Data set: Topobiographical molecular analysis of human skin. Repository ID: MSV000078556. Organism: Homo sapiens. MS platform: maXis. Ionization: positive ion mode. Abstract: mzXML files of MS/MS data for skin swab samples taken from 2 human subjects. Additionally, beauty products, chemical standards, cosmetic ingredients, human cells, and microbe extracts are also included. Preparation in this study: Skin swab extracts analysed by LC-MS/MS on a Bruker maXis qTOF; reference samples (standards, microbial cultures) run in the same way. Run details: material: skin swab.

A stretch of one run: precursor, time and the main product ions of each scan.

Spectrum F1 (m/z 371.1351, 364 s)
105.033=74;
106.040=15;
148.987=7;
150.989=15;
162.988=7;
163.076=100;
164.076=12;
165.018=8;
166.984=7;
190.971=7;
236.001=7;
243.016=7;
251.239=7;
253.018=15;
265.020=8;
273.259=9;
283.267=8;
292.034=9;
293.034=7;
309.098=7;
316.096=8;
329.130=10;
333.269=8;
338.285=9;
341.680=8;
353.266=17;
368.142=14;
369.109=13;
369.140=16;
369.268=7;
369.357=11

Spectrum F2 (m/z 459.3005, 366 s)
91.055=6;
105.032=9;
107.050=16;
107.083=6;
108.057=6;
119.092=5;
131.083=5;
135.081=13;
162.998=6;
163.076=16;
167.988=8;
173.097=8;
177.984=7;
183.980=5;
191.059=5;
191.106=100;
192.111=14;
193.120=8;
221.997=5;
235.000=5;
235.134=15;
244.022=6;
253.141=8;
305.155=8;
309.205=34;
310.053=13;
310.091=5;
310.210=5;
311.054=6;
314.021=5;
317.004=9;
323.162=9;
324.156=9;
328.062=5;
338.046=12;
414.077=10

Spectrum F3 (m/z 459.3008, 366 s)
105.034=4;
105.070=4;
116.078=4;
117.081=4;
121.066=4;
135.078=14;
136.081=4;
140.009=4;
147.079=7;
161.096=6;
163.076=23;
173.094=11;
186.950=4;
191.107=100;
192.112=18;
198.102=4;
233.084=5;
235.130=7;
251.046=4;
252.118=6;
253.145=6;
262.057=5;
270.021=9;
293.157=4;
298.004=7;
301.090=5;
305.148=4;
309.209=8;
316.007=8;
323.164=12;
324.169=7;
328.059=6;
334.006=4;
338.054=5;
414.074=9;
435.091=9

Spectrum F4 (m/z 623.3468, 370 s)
145.125=7;
194.002=6;
197.013=7;
221.145=7;
227.201=10;
299.137=6;
311.150=7;
336.230=6;
337.103=6;
340.094=7;
343.218=6;
362.949=6;
365.137=100;
365.898=6;
366.140=25;
367.150=10;
375.205=6;
397.699=6;
425.256=9;
490.254=6;
501.205=7;
509.276=6;
530.385=7;
616.299=6;
621.371=4

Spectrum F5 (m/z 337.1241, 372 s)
109.101=38;
110.976=53;
142.936=47;
151.096=38;
164.150=38;
185.952=38;
230.094=36;
233.940=47;
261.157=47;
295.158=40;
335.123=100;
335.176=40

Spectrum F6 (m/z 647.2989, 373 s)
335.126=100;
335.185=2;
336.128=32;
337.104=34;
338.109=8;
339.111=3

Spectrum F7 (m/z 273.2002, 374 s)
95.087=27;
96.960=18;
100.077=23;
105.067=18;
109.066=17;
109.100=34;
111.045=18;
118.073=18;
124.086=18;
128.062=18;
135.118=17;
142.075=27;
143.082=18;
148.023=23;
158.968=14;
167.088=17;
168.094=13;
182.107=21;
183.115=27;
197.132=52;
198.148=16;
210.105=37;
212.153=18;
213.161=17;
215.102=20;
225.126=92;
226.128=33;
229.999=13;
234.942=18;
248.003=19;
255.175=100;
256.180=37;
271.196=17

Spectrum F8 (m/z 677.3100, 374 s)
112.082=6;
121.103=6;
201.131=5;
217.963=6;
239.185=7;
251.056=5;
294.196=5;
298.244=5;
321.317=5;
335.122=7;
337.105=26;
338.104=3;
344.147=6;
345.147=6;
349.033=5;
362.972=5;
365.137=100;
366.136=21;
366.176=6;
381.190=5;
399.179=12;
400.241=5;
422.375=5;
450.077=6;
508.451=5;
552.142=6;
674.459=5;
675.418=4

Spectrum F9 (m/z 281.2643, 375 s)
97.103=7;
111.114=7;
121.028=11;
122.034=6;
133.098=6;
139.110=6;
149.023=100;
150.026=23;
151.038=6;
161.133=6;
163.151=5;
167.031=7;
179.177=6;
197.049=6;
219.204=6;
240.996=5;
245.227=7;
259.896=5;
261.215=6;
263.229=9;
267.225=5;
275.162=5

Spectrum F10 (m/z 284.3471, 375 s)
100.085=61;
104.062=76;
131.104=58;
135.016=85;
140.000=61;
148.120=58;
150.025=61;
167.139=58;
187.146=67;
223.133=61;
224.993=58;
238.168=61;
241.249=64;
243.180=67;
243.233=45;
247.213=64;
268.268=52;
275.151=100

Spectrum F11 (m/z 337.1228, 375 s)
126.966=20;
193.158=19;
198.147=22;
201.173=23;
221.114=39;
255.109=17;
273.106=18;
275.111=29;
285.225=22;
298.133=20;
314.136=38;
335.130=100

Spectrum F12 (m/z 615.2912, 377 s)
93.074=5;
117.088=8;
144.009=6;
167.057=5;
177.091=6;
199.125=5;
227.200=13;
238.128=5;
253.076=6;
267.154=5;
271.228=6;
276.198=5;
288.910=5;
301.137=17;
307.133=5;
335.126=17;
337.105=100;
337.226=5;
338.107=28;
339.113=8;
340.153=5;
350.263=6;
382.198=5;
397.243=6;
397.366=6;
411.246=5;
424.226=6;
439.260=5;
467.240=5;
472.938=6;
553.502=5;
586.858=5;
588.642=6;
597.422=8;
598.419=7;
613.406=8

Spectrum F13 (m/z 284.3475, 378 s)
112.120=77;
133.960=77;
134.107=77;
137.133=88;
151.030=85;
179.150=73;
180.078=73;
195.172=81;
215.203=100;
229.001=73;
229.215=81;
241.005=81;
246.250=81;
247.218=81;
265.250=73;
269.243=62;
282.255=81

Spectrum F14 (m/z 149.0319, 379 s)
93.033=16;
105.034=22;
106.039=16;
121.028=100;
122.035=18;
123.969=20;
130.006=19;
130.965=19;
132.002=18

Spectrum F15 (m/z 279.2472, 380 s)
93.034=9;
93.072=8;
95.085=15;
107.082=12;
112.122=7;
119.084=8;
120.090=8;
121.100=9;
127.007=8;
130.953=7;
135.077=7;
149.023=100;
150.027=13;
150.103=8;
151.035=8;
156.891=9;
163.151=8;
165.084=7;
166.128=8;
173.134=8;
174.130=7;
181.126=7;
187.152=12;
192.907=8;
193.158=8;
197.907=8;
205.089=7;
206.090=8;
213.926=13;
215.931=8;
219.212=12;
220.213=8;
227.880=7;
231.931=6;
245.224=7;
262.227=15

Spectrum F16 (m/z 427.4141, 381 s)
98.065=2;
109.101=2;
125.058=2;
155.104=2;
159.106=2;
207.175=2;
233.114=3;
253.117=2;
324.327=100;
325.329=23;
326.331=3;
327.340=2;
381.188=2;
425.287=2

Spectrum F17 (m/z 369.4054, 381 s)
102.090=34;
108.057=34;
147.122=30;
175.146=33;
224.085=28;
227.068=28;
227.123=39;
289.891=28;
317.285=31;
324.328=95;
325.331=19;
327.198=25;
328.200=30;
328.236=31;
345.206=100;
346.215=33;
352.189=28;
355.072=28;
367.133=24;
367.257=37

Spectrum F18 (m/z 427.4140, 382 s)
230.149=2;
324.326=100;
325.327=22;
326.334=2

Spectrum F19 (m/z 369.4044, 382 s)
92.057=36;
105.067=51;
107.970=36;
130.074=38;
206.092=40;
243.065=42;
243.209=30;
285.289=38;
324.326=96;
325.330=64;
327.200=60;
328.195=40;
345.211=100;
366.135=34;
367.134=68;
367.897=40

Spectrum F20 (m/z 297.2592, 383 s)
121.099=5;
123.114=10;
131.092=5;
137.131=9;
141.127=10;
145.101=5;
145.120=5;
167.139=6;
169.159=30;
170.156=6;
179.196=6;
183.137=100;
184.139=17;
193.165=6;
194.163=5;
195.140=14;
208.948=6;
233.217=6;
239.239=13;
243.212=6;
251.236=74;
252.241=14;
256.264=6;
257.250=21;
257.300=5;
258.158=6;
258.252=10;
259.076=5;
265.218=7;
266.995=5;
274.865=6;
275.251=11;
277.214=6;
279.234=16;
280.236=9;
281.244=6

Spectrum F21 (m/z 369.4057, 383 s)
109.103=15;
161.133=16;
172.944=16;
177.089=17;
191.125=15;
195.170=16;
243.208=15;
268.270=20;
282.281=16;
314.702=18;
324.327=100;
325.331=29;
327.199=14;
329.166=17;
344.182=20;
345.208=19;
348.721=22;
355.110=25;
367.138=14

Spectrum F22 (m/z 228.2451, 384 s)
107.086=27;
116.976=29;
118.943=32;
121.100=37;
123.111=32;
124.969=27;
129.067=29;
135.046=30;
135.116=36;
141.824=30;
145.929=23;
149.132=56;
155.143=29;
163.941=100;
181.951=59;
186.954=81;
191.177=32;
195.111=33;
197.091=26;
197.113=32;
204.971=36;
209.158=26;
209.188=27;
210.191=26

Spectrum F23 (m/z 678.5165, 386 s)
121.064=18;
131.001=16;
131.072=18;
159.113=15;
177.116=16;
184.081=22;
194.984=16;
214.144=16;
224.073=16;
228.960=18;
246.980=12;
247.205=26;
279.163=15;
285.168=18;
295.203=15;
297.177=16;
312.969=16;
317.179=16;
337.105=41;
338.113=23;
354.226=17;
358.233=16;
365.134=100;
366.146=24;
369.174=20;
379.154=21;
493.337=13;
532.332=16;
535.309=15;
553.895=16;
578.402=16;
624.390=19;
635.399=30;
661.452=35;
662.446=13;
675.487=15

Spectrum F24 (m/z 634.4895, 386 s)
107.088=21;
119.084=29;
121.062=19;
131.070=34;
133.087=37;
145.104=18;
149.094=20;
163.075=22;
163.148=18;
175.094=20;
235.134=21;
247.209=36;
255.159=31;
283.110=19;
291.230=30;
292.215=24;
307.203=22;
319.129=19;
319.230=26;
321.207=19;
322.277=21;
322.320=19;
328.740=24;
331.180=21;
337.105=32;
339.163=26;
342.257=23;
365.144=25;
393.208=19;
454.215=20;
454.350=19;
466.277=19;
617.420=100;
618.428=21;
618.557=20;
630.931=21

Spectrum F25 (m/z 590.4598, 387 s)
93.072=21;
121.061=53;
125.094=21;
133.087=27;
135.080=41;
147.076=21;
149.092=26;
159.118=27;
178.117=29;
209.114=24;
221.137=15;
241.123=21;
247.201=18;
253.153=22;
255.157=27;
265.158=18;
274.206=26;
291.241=36;
323.191=24;
359.210=27;
365.146=15;
371.226=25;
380.294=22;
447.258=40;
448.261=58;
485.349=28;
491.020=29;
573.396=100;
574.407=33;
575.406=26;
586.926=21;
587.316=22;
588.346=22

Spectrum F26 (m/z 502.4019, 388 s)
118.081=6;
121.064=12;
123.052=6;
133.086=22;
135.041=6;
165.085=14;
175.101=7;
177.112=23;
178.061=7;
190.908=6;
209.115=23;
210.102=6;
215.128=8;
247.065=7;
247.205=11;
265.875=7;
274.210=7;
291.232=17;
292.236=9;
315.295=7;
335.261=11;
356.182=7;
359.205=32;
360.206=10;
361.210=11;
388.781=7;
397.302=6;
415.060=6;
439.119=7;
446.309=7;
454.152=6;
472.294=6;
484.255=7;
485.348=100;
486.350=30;
500.392=6

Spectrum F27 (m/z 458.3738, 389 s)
109.066=8;
117.072=9;
117.096=9;
118.076=8;
121.062=9;
129.060=11;
132.091=8;
133.086=22;
143.065=7;
149.097=8;
155.106=10;
175.147=8;
199.120=8;
209.115=11;
210.122=7;
217.160=8;
221.142=14;
227.126=8;
243.152=10;
271.147=12;
291.234=19;
292.235=10;
315.181=100;
316.186=23;
317.182=8;
323.248=9;
335.268=8;
363.307=8;
371.816=8;
374.154=8;
397.329=9;
423.266=8;
424.378=8;
441.323=89;
442.325=24;
455.368=9

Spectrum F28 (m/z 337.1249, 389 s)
133.085=57;
142.942=63;
151.099=100;
193.120=63;
283.157=63;
289.225=60;
291.064=60;
311.922=63;
318.249=66

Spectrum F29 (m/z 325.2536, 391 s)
109.103=30;
112.028=29;
125.098=39;
130.999=28;
205.120=24;
208.041=25;
214.025=30;
223.243=30;
231.154=25;
235.046=24;
248.238=24;
265.249=19;
267.268=28;
275.198=24;
285.279=100;
286.282=43;
293.177=25;
311.181=32;
323.220=58;
323.259=19

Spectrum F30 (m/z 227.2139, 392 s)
91.053=10;
93.071=8;
95.086=17;
97.063=12;
97.099=9;
106.066=6;
107.087=11;
109.101=40;
110.102=8;
111.083=12;
111.116=27;
115.075=8;
121.100=40;
122.106=8;
123.116=22;
125.095=23;
125.136=8;
127.107=7;
129.091=15;
134.096=11;
135.117=60;
136.121=14;
137.134=9;
139.110=31;
143.111=8;
149.132=31;
153.128=51;
155.150=6;
163.146=6;
167.145=9;
167.182=11;
172.147=8;
191.179=100;
192.182=26;
209.189=54;
210.193=15
